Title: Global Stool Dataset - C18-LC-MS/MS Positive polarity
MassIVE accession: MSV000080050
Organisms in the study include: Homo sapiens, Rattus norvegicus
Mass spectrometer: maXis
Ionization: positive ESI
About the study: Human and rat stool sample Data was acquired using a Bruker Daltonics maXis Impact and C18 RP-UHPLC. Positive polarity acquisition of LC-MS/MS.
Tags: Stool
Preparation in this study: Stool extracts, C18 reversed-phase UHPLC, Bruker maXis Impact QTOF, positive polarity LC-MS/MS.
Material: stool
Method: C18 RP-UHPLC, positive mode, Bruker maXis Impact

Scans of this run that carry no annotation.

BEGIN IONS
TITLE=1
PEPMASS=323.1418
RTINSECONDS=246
150.0362 4
157.0760 6
170.0829 6
171.0676 3
177.0473 100
178.0356 7
178.0497 11
179.0436 7
203.0625 13
204.0507 5
249.0683 7
267.0794 5
279.0789 3
END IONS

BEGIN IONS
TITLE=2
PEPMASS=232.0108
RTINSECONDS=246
92.0387 11
105.0710 6
108.9983 16
130.0735 7
136.0078 55
137.0072 11
138.0088 8
142.0758 8
153.0110 26
164.0027 19
165.9969 10
175.1230 7
181.0062 19
182.0150 13
189.0547 8
212.0039 100
214.0045 12
214.1016 6
END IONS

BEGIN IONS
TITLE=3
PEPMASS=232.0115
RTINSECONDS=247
92.0384 22
97.0760 13
105.0719 16
108.0822 12
108.9972 28
121.0773 13
136.0094 87
153.0086 33
162.1082 21
164.0027 34
180.0955 14
181.0061 37
182.0175 25
184.0094 24
212.0047 100
213.0072 22
214.0065 13
232.0140 13
END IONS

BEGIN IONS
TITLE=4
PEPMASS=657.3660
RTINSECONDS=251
101.0724 1
116.0711 1
130.0868 2
136.0740 3
155.0913 1
177.1092 2
185.1277 2
187.1107 2
218.0816 2
232.1195 2
327.1203 2
329.1054 1
343.1229 1
345.1305 2
422.2138 1
498.2966 1
654.1816 2
657.3656 100
END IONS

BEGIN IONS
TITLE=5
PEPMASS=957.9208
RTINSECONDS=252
130.0492 19
136.0744 48
147.0768 100
216.0970 23
217.0835 29
234.1091 86
235.1135 27
262.1186 40
282.1398 27
285.1184 30
287.0576 22
303.1335 20
321.1393 46
359.1618 47
422.1847 31
423.1860 20
523.2318 58
855.3462 25
END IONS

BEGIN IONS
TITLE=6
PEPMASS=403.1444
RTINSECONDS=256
165.0335 19
173.0250 11
174.0670 12
188.0521 100
200.0284 65
202.0255 21
224.0296 92
225.0304 14
226.0266 28
241.0561 17
242.0415 20
270.0361 28
287.0609 47
288.0624 12
289.0573 13
329.0713 64
331.0653 22
347.0806 12
END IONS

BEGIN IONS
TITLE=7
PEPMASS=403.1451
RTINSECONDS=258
159.0479 21
162.0227 42
173.0281 12
174.0652 21
176.0760 10
188.0529 66
189.0595 15
200.0287 50
202.0263 14
224.0300 100
226.0297 34
241.0548 20
242.0399 22
270.0345 22
287.0613 30
289.0599 18
329.0709 56
403.1422 10
END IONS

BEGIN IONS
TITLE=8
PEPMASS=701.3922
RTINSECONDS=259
116.0734 9
129.1019 14
157.1026 10
170.0803 11
225.1180 9
247.1345 9
253.1294 10
285.1577 11
303.1691 10
315.1643 9
433.0602 9
437.2227 9
451.1353 9
453.2276 9
489.2115 9
649.6094 9
698.3647 11
701.3934 100
END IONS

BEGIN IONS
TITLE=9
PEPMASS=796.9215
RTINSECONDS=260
127.0387 26
183.1139 26
189.0694 18
211.1059 23
215.1355 19
227.0684 15
303.0441 16
312.1626 25
329.1911 53
331.1905 14
339.1630 100
340.1649 25
424.2636 20
452.2482 66
457.2486 31
551.3152 30
556.3190 18
712.4327 16
END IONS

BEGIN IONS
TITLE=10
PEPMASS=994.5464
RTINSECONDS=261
138.0556 6
204.0843 6
227.1754 11
264.1668 5
324.2258 6
387.2030 6
392.1392 5
574.2771 5
575.2749 7
580.2646 6
637.2654 5
671.3218 20
672.3322 6
768.3767 100
769.3781 63
770.3866 16
863.4556 5
994.5449 25
END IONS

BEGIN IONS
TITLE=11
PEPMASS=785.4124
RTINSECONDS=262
127.0379 5
130.0859 6
145.0470 5
181.0534 5
201.1174 4
214.0811 4
229.1544 5
233.1356 4
268.1194 5
281.1266 4
299.1435 4
301.0745 5
350.1648 5
373.1000 6
388.1400 5
410.1957 5
765.2897 4
785.4125 100
END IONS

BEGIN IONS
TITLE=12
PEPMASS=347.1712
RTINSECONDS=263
243.0871 100
244.0896 15
249.1603 3
257.1023 5
288.1209 40
289.1266 5
290.1313 3
END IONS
